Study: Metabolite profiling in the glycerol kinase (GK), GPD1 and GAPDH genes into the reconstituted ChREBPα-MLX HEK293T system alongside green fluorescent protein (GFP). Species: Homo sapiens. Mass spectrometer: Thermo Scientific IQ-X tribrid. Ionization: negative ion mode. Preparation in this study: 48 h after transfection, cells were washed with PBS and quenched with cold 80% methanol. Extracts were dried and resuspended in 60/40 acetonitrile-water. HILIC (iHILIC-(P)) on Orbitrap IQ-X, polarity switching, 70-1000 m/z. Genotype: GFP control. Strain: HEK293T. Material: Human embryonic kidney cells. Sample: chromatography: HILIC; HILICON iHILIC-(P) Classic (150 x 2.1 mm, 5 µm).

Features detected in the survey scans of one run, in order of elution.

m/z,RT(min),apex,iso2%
102.020,14.08,7.3e4,-
172.970,14.08,1.9e4,-
96.977,14.11,3.6e4,-
105.019,14.16,1.4e4,-
178.843,14.22,2.4e4,-
100.040,14.24,3.6e4,-
101.061,14.24,2.0e4,-
94.030,14.27,2.0e4,-
95.980,14.32,6.1e4,-
134.047,14.35,1.6e5,-
180.840,14.38,2.1e4,-
198.905,14.38,1.9e4,-
101.024,14.40,9.5e4,-
236.861,14.40,2.7e4,-
120.972,14.43,2.5e4,-
91.022,14.49,2.2e4,-
157.123,14.49,1.2e4,-
127.015,14.51,3.3e4,-
154.915,14.51,1.6e4,-
119.976,14.54,3.3e4,-
93.034,14.54,2.7e4,-
178.840,14.54,1.3e4,-
124.007,14.54,1.2e4,-
72.970,14.57,5.3e4,-
276.853,14.57,1.6e4,-
111.020,14.59,4.1e4,-
166.054,14.59,4.0e4,-
224.165,14.59,3.3e4,-
220.887,14.62,4.1e4,-
124.040,14.62,3.5e4,-
91.040,14.62,2.5e4,-
122.025,14.62,2.4e4,-
160.949,14.65,8.5e4,-
102.019,14.65,7.0e4,-
118.957,14.65,3.2e4,-
260.879,14.65,2.3e4,-
96.977,14.67,3.3e4,-
95.986,14.67,2.3e4,-
326.851,14.67,1.8e4,-
432.815,14.70,1.5e4,-
366.844,14.70,1.4e4,-
112.054,14.70,1.2e4,-
134.985,14.73,1.9e4,-
100.988,14.76,4.4e4,-
100.987,14.76,4.1e4,-
74.962,14.76,2.3e4,-
200.957,14.76,1.7e4,-
118.952,14.76,1.3e4,-
180.926,14.86,4.6e4,-
129.017,14.86,3.9e4,-
162.954,14.86,3.0e4,-
102.990,14.86,2.2e4,-
122.963,14.86,2.0e4,-
216.970,14.86,1.4e4,-
140.934,14.86,1.3e4,-
228.942,14.89,2.7e4,-
199.955,14.89,2.7e4,-
162.952,14.89,2.7e4,-
122.962,14.89,2.2e4,-
352.863,14.89,1.8e4,-
188.947,14.89,1.8e4,-
400.892,14.89,1.3e4,-
311.938,14.89,1.3e4,-
228.914,14.89,1.3e4,-
246.981,14.89,1.3e4,-
220.919,14.89,1.3e4,-
771.743,14.91,1.6e5,-
930.688,14.91,1.1e5,-
802.737,14.91,5.1e4,-
202.952,14.91,4.5e4,-
244.963,14.91,4.1e4,-
719.262,14.91,4.0e4,-
620.812,14.91,3.4e4,-
296.919,14.91,3.0e4,-
873.378,14.91,2.8e4,-
246.898,14.91,2.7e4,-
600.815,14.91,2.7e4,-
335.398,14.91,2.6e4,-
567.829,14.91,2.6e4,-
792.241,14.91,2.5e4,-
80.012,14.91,2.5e4,-
950.685,14.91,2.2e4,-
388.888,14.91,1.9e4,-
751.254,14.91,1.9e4,-
376.884,14.91,1.9e4,-
145.983,14.91,1.9e4,-
124.002,14.91,1.8e4,-
878.208,14.91,1.7e4,-
182.923,14.91,1.7e4,-
789.738,14.91,1.7e4,-
898.205,14.91,1.3e4,-
180.960,14.91,1.3e4,-
738.757,14.94,2.0e5,-
171.960,14.94,2.0e5,-
652.788,14.94,1.6e5,32
164.978,14.94,1.5e5,-
791.739,14.94,1.5e5,-
96.988,14.94,1.4e5,-
348.387,14.94,1.3e5,-
401.369,14.94,1.2e5,-
368.384,14.94,1.2e5,-
147.963,14.94,1.1e5,-
758.753,14.94,1.0e5,14
99.006,14.94,8.7e4,-
844.721,14.94,8.5e4,-
453.850,14.94,8.5e4,-
683.439,14.94,7.1e4,-
526.828,14.94,6.3e4,-
877.707,14.94,6.0e4,-
897.703,14.94,5.8e4,-
754.082,14.94,5.7e4,-
732.092,14.94,5.4e4,-
789.403,14.94,5.1e4,-
182.989,14.94,5.0e4,-
666.280,14.94,5.0e4,-
864.717,14.94,4.8e4,25
767.413,14.94,4.8e4,-
256.927,14.94,4.8e4,-
686.276,14.94,4.7e4,-
484.850,14.94,4.6e4,-
81.991,14.94,4.6e4,-
613.298,14.94,4.6e4,-
588.835,14.94,4.4e4,-
190.955,14.94,4.0e4,-
489.853,14.94,3.9e4,-
908.705,14.94,3.8e4,-
673.794,14.94,3.7e4,-
560.316,14.94,3.6e4,-
860.046,14.94,3.4e4,-
772.244,14.94,3.3e4,-
739.259,14.94,3.3e4,-
286.890,14.94,3.1e4,-
335.930,14.94,3.1e4,-
138.999,14.94,3.0e4,-
706.779,14.94,2.9e4,-
696.770,14.94,2.9e4,-
838.056,14.94,2.8e4,-
825.227,14.94,2.6e4,-
645.290,14.94,2.6e4,-
580.312,14.94,2.6e4,-
718.268,14.94,2.5e4,-
726.777,14.94,2.3e4,-
106.986,14.94,2.3e4,-
252.943,14.94,2.2e4,-
628.828,14.94,2.1e4,-
845.223,14.94,2.0e4,-
895.368,14.94,2.0e4,-
719.095,14.94,1.9e4,-
392.855,14.94,1.9e4,-
383.889,14.94,1.9e4,-
319.935,14.94,1.7e4,-
315.898,14.94,1.7e4,-
150.962,14.94,1.6e4,-
840.755,14.94,1.6e4,-
134.973,14.94,1.5e4,-
804.235,14.94,1.5e4,-
611.812,14.94,1.5e4,-
812.743,14.94,1.4e4,-
131.968,14.94,1.3e4,-
315.401,14.94,1.3e4,-
612.303,14.94,1.2e4,-
376.906,14.96,2.0e5,-
399.884,14.96,2.0e5,-
416.899,14.96,1.5e5,-
314.900,14.96,1.4e5,-
237.932,14.96,1.2e5,-
272.922,14.96,1.2e5,-
465.855,14.96,1.2e5,-
343.896,14.96,1.1e5,-
482.871,14.96,1.0e5,-
480.853,14.96,7.7e4,-
522.863,14.96,7.3e4,-
211.953,14.96,6.7e4,-
505.848,14.96,6.6e4,-
269.958,14.96,5.0e4,-
633.294,14.96,4.8e4,-
408.883,14.96,4.5e4,-
295.405,14.96,4.3e4,-
688.764,14.96,3.8e4,-
449.860,14.96,3.7e4,-
571.820,14.96,3.0e4,-
794.728,14.96,3.0e4,-
759.407,14.96,2.8e4,-
302.920,14.96,2.7e4,-
229.966,14.96,2.6e4,-
375.922,14.96,2.4e4,-
830.050,14.96,2.4e4,-
362.891,14.96,2.4e4,-
196.956,14.96,2.2e4,-
305.920,14.96,2.2e4,-
355.901,14.96,2.1e4,-
213.971,14.96,2.1e4,-
318.915,14.96,2.1e4,-
698.271,14.96,2.1e4,-
358.907,14.96,1.7e4,-
555.824,14.96,1.7e4,-
468.855,14.96,1.7e4,-
441.894,14.96,1.7e4,-
83.724,14.96,1.6e4,-
212.950,14.96,1.6e4,-
692.781,14.96,1.5e4,-
83.725,14.96,1.5e4,-
286.925,14.96,1.4e4,-
100.217,14.96,1.4e4,-
203.986,14.96,1.4e4,-
771.250,14.96,1.4e4,-
73.726,14.96,1.3e4,-
454.352,14.96,1.3e4,-
354.892,14.96,1.3e4,-
719.429,14.96,1.2e4,-
640.779,14.99,1.7e5,-
726.747,14.99,1.5e5,-
206.950,14.99,1.2e5,-
746.744,14.99,1.2e5,-
779.729,14.99,9.3e4,-
799.726,14.99,8.3e4,-
832.711,14.99,6.5e4,-
312.914,14.99,5.2e4,-
852.708,14.99,4.5e4,-
885.694,14.99,4.2e4,-
724.085,14.99,4.0e4,-
905.690,14.99,3.9e4,-
674.267,14.99,3.6e4,-
621.285,14.99,3.2e4,-
808.059,14.99,2.9e4,-
865.371,14.99,2.8e4,-
737.416,14.99,2.8e4,-
727.249,14.99,2.6e4,-
661.785,14.99,2.6e4,-
767.748,14.99,2.4e4,-
702.094,14.99,2.0e4,-
843.380,14.99,1.9e4,-
165.973,14.99,1.8e4,-
714.765,14.99,1.8e4,-
780.231,14.99,1.7e4,-
356.904,14.99,1.6e4,-
681.781,14.99,1.5e4,-
286.973,14.99,1.3e4,-
673.765,15.01,2.1e5,-
693.761,15.01,1.5e5,-
587.797,15.01,1.3e5,-
567.801,15.01,1.3e5,-
754.730,15.01,8.8e4,-
461.837,15.01,7.5e4,-
668.762,15.01,6.7e4,44
356.374,15.01,5.8e4,-
807.712,15.01,5.4e4,-
787.716,15.01,5.2e4,-
409.356,15.01,5.1e4,-
774.726,15.01,4.7e4,-
376.371,15.01,4.3e4,-
946.662,15.01,4.1e4,-
534.815,15.01,3.4e4,-
694.263,15.01,3.2e4,-
880.691,15.01,3.0e4,-
860.696,15.01,2.7e4,-
662.775,15.01,2.7e4,-
641.281,15.01,2.2e4,-
735.236,15.01,2.0e4,-
575.816,15.01,1.4e4,-
342.883,15.04,1.6e5,-
648.766,15.04,1.2e5,-
681.752,15.04,1.2e5,-
701.748,15.04,1.1e5,-
595.784,15.04,1.0e5,-
575.788,15.04,9.0e4,-
469.824,15.04,7.4e4,-
762.717,15.04,5.0e4,-
795.703,15.04,4.4e4,-
815.699,15.04,3.7e4,-
538.837,15.04,3.4e4,-
500.824,15.04,3.1e4,-
542.802,15.04,2.7e4,-
604.809,15.04,2.5e4,-
629.272,15.04,2.0e4,-
750.708,15.06,1.4e5,11
636.757,15.06,1.3e5,-
856.672,15.06,1.2e5,-
603.771,15.06,1.0e5,-
689.739,15.06,9.2e4,-
656.753,15.06,8.8e4,-
709.735,15.06,8.2e4,-
432.873,15.06,7.5e4,-
742.721,15.06,7.4e4,-
583.775,15.06,6.7e4,-
481.829,15.06,5.7e4,-
498.845,15.06,5.4e4,-
770.704,15.06,5.4e4,-
803.691,15.06,4.0e4,-
521.822,15.06,3.6e4,-
790.700,15.06,3.0e4,-
142.996,15.06,2.6e4,-
465.834,15.06,2.6e4,-
505.827,15.06,2.0e4,-
858.671,15.06,1.8e4,-
496.826,15.06,1.6e4,-
84.991,15.06,1.3e4,-
284.898,15.09,1.9e5,-
286.916,15.09,1.6e5,-
309.893,15.09,1.5e5,-
326.909,15.09,1.3e5,-
766.682,15.09,1.2e5,-
415.858,15.09,9.7e4,-
293.899,15.09,9.4e4,-
697.726,15.09,9.3e4,-
477.811,15.09,9.0e4,-
392.880,15.09,9.0e4,-
652.731,15.09,8.8e4,-
872.646,15.09,8.6e4,-
611.758,15.09,8.1e4,-
717.722,15.09,7.7e4,-
664.740,15.09,7.4e4,-
705.713,15.09,6.9e4,-
591.762,15.09,6.4e4,-
758.695,15.09,6.2e4,-
684.736,15.09,5.8e4,-
359.870,15.09,5.7e4,-
672.727,15.09,5.3e4,-
725.709,15.09,5.2e4,-
417.343,15.09,4.6e4,-
425.330,15.09,3.8e4,-
554.811,15.09,3.5e4,-
686.736,15.09,3.0e4,-
364.361,15.09,3.0e4,-
806.673,15.09,2.6e4,-
384.358,15.09,2.5e4,-
243.922,15.09,2.0e4,-
399.863,15.09,1.8e4,-
660.718,15.11,2.1e5,21
269.901,15.11,1.9e5,-
594.746,15.11,1.8e5,-
391.841,15.11,1.5e5,-
203.929,15.11,9.3e4,-
619.744,15.11,8.5e4,-
599.749,15.11,8.1e4,-
288.896,15.11,8.1e4,-
485.798,15.11,7.3e4,-
431.831,15.11,6.6e4,-
253.906,15.11,6.2e4,-
627.732,15.11,6.1e4,-
399.830,15.11,6.0e4,-
448.847,15.11,5.8e4,-
607.736,15.11,5.5e4,-
713.700,15.11,5.3e4,-
596.745,15.11,5.1e4,-
888.620,15.11,5.0e4,-
700.710,15.11,5.0e4,-
497.803,15.11,4.6e4,-
375.844,15.11,4.4e4,-
514.818,15.11,4.3e4,-
516.797,15.11,3.4e4,-
570.784,15.11,3.1e4,-
125.981,15.11,2.7e4,-
372.348,15.11,2.4e4,-
702.709,15.11,2.4e4,-
481.808,15.11,2.4e4,-
537.796,15.11,2.3e4,-
272.901,15.11,2.2e4,-
440.802,15.14,2.0e5,7
676.691,15.14,1.5e5,-
379.834,15.14,1.4e5,-
220.944,15.14,1.4e5,-
285.875,15.14,1.3e5,-
610.720,15.14,1.3e5,-
325.867,15.14,1.1e5,-
302.890,15.14,1.1e5,-
782.656,15.14,9.5e4,-
156.952,15.14,9.3e4,-
200.942,15.14,8.7e4,-
668.705,15.14,8.0e4,-
798.630,15.14,7.9e4,-
493.785,15.14,7.2e4,-
501.771,15.14,6.1e4,-
615.722,15.14,6.0e4,-
635.718,15.14,5.2e4,-
447.805,15.14,5.1e4,-
532.771,15.14,4.9e4,-
716.684,15.14,4.9e4,-
309.872,15.14,4.8e4,-
187.934,15.14,4.7e4,-
163.937,15.14,4.6e4,-
623.710,15.14,4.4e4,-
513.777,15.14,4.0e4,-
530.792,15.14,4.0e4,-
300.872,15.14,3.9e4,-
904.593,15.14,3.9e4,-
678.690,15.14,3.9e4,-
732.658,15.14,3.8e4,-
180.932,15.14,2.9e4,-
553.770,15.14,2.5e4,-
586.758,15.14,2.3e4,-
198.962,15.14,1.7e4,-
287.873,15.14,1.5e4,-
569.743,15.14,1.3e4,-
304.869,15.16,1.2e5,-
626.694,15.16,1.1e5,-
692.665,15.16,1.0e5,-
387.821,15.16,8.2e4,-
572.726,15.16,8.0e4,-
407.814,15.16,6.7e4,-
